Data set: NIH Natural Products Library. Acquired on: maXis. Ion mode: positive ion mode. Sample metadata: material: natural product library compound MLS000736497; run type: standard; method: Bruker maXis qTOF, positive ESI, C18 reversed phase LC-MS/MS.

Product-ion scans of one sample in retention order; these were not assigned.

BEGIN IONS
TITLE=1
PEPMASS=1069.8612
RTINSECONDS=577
152.071 47
164.979 55
174.980 61
198.084 43
430.076 45
507.245 41
523.914 49
524.953 45
773.987 46
868.481 39
872.109 45
892.557 40
922.018 43
1067.979 100
END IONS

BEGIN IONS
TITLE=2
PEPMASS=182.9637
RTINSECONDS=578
97.936 26
97.970 100
98.974 30
113.966 21
114.956 17
118.946 17
121.960 21
126.965 28
128.940 21
131.972 21
142.079 20
159.971 19
168.920 15
169.896 27
END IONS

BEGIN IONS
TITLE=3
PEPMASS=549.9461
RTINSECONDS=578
108.094 14
115.960 100
116.959 13
166.944 14
192.964 15
319.925 12
321.931 15
323.238 12
369.784 13
391.254 14
453.959 12
507.509 12
545.951 22
547.635 17
END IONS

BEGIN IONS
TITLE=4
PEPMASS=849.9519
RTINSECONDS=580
153.991 33
280.147 27
298.295 24
368.993 30
385.829 33
438.707 26
548.763 23
609.841 33
643.945 36
655.982 24
663.289 29
675.983 41
807.995 100
810.007 26
END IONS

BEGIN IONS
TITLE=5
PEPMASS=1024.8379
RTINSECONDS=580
169.137 61
623.979 44
698.946 48
737.568 51
755.933 46
768.438 58
793.945 43
857.455 54
857.653 63
873.927 44
944.003 71
996.234 47
1001.936 100
1003.930 69
END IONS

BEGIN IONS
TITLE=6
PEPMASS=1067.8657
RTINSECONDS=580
147.055 54
164.982 100
166.986 63
174.975 64
176.978 61
289.954 64
521.916 63
530.906 69
583.914 93
681.058 69
715.612 73
852.207 63
857.274 61
1003.420 63
END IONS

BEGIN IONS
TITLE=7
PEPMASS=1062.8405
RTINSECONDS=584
174.983 54
433.339 37
523.967 52
624.288 38
677.955 42
710.703 50
771.995 37
800.734 44
817.991 53
911.510 41
980.718 44
995.954 43
1004.001 36
1039.934 100
END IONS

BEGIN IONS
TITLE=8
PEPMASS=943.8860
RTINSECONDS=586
107.960 61
209.061 77
243.082 80
262.900 87
291.937 59
375.427 62
436.401 100
470.285 79
630.592 66
660.873 69
737.271 66
785.885 75
807.964 74
902.005 64
END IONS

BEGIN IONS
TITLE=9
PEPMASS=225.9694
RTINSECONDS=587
98.961 67
100.932 100
105.937 83
114.928 48
129.069 52
136.020 49
138.963 59
140.961 56
141.958 54
169.888 46
181.957 47
184.967 51
185.968 63
187.930 52
END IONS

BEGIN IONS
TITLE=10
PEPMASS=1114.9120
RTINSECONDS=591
176.034 8
194.034 100
194.088 8
195.038 11
196.033 52
197.043 9
204.036 7
294.230 9
393.296 9
482.884 8
682.108 7
731.281 7
920.104 9
1089.975 7
END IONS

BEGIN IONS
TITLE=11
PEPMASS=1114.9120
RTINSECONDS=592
166.125 14
172.989 22
191.786 20
193.000 17
194.034 100
195.038 28
196.033 40
198.113 14
328.973 18
408.911 14
436.867 19
538.430 28
757.346 19
941.860 19
END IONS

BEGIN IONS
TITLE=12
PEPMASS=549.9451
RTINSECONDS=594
113.961 27
115.854 27
115.960 100
117.967 28
236.978 27
289.213 30
300.841 27
306.807 29
359.834 28
374.730 26
383.031 27
411.923 27
442.479 33
459.993 26
END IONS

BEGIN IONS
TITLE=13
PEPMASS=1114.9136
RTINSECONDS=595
106.119 24
163.855 24
192.117 27
194.033 79
196.034 100
350.875 20
596.723 21
751.983 20
806.065 23
876.482 19
902.693 19
1074.928 20
1088.424 21
1101.985 19
END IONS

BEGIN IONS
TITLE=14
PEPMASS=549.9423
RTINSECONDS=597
113.957 32
115.960 100
129.017 40
227.921 38
245.050 42
272.969 33
291.961 33
326.854 38
339.381 36
358.940 39
385.841 35
395.478 35
432.837 34
545.958 34
END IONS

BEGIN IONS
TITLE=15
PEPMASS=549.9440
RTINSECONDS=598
115.960 100
133.966 51
133.997 29
215.968 27
236.965 25
248.925 27
250.903 30
297.955 32
321.947 29
366.840 30
385.454 26
413.949 28
441.979 31
454.939 27
END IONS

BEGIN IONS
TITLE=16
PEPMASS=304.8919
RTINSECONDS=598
121.027 34
168.912 29
174.889 36
197.796 32
208.937 34
227.897 36
228.872 29
237.867 34
237.888 32
245.894 100
248.841 31
249.846 48
250.895 28
263.906 33
END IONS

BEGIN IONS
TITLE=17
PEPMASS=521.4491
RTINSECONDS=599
95.012 94
175.994 98
178.875 85
186.988 80
261.933 83
321.812 94
321.930 76
341.967 81
368.737 91
368.832 89
394.809 70
421.089 70
427.887 94
476.807 100
END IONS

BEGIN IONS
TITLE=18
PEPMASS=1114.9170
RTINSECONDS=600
158.183 20
161.098 17
191.037 24
194.033 100
196.038 81
206.019 16
212.006 26
412.884 25
531.764 19
681.671 17
835.569 17
972.918 16
1022.941 18
1042.500 20
END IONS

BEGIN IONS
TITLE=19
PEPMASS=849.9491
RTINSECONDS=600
107.970 40
227.009 50
370.696 53
523.973 53
524.711 45
541.714 41
543.758 40
565.859 40
656.735 38
670.680 38
694.020 44
695.972 36
724.992 35
808.004 100
END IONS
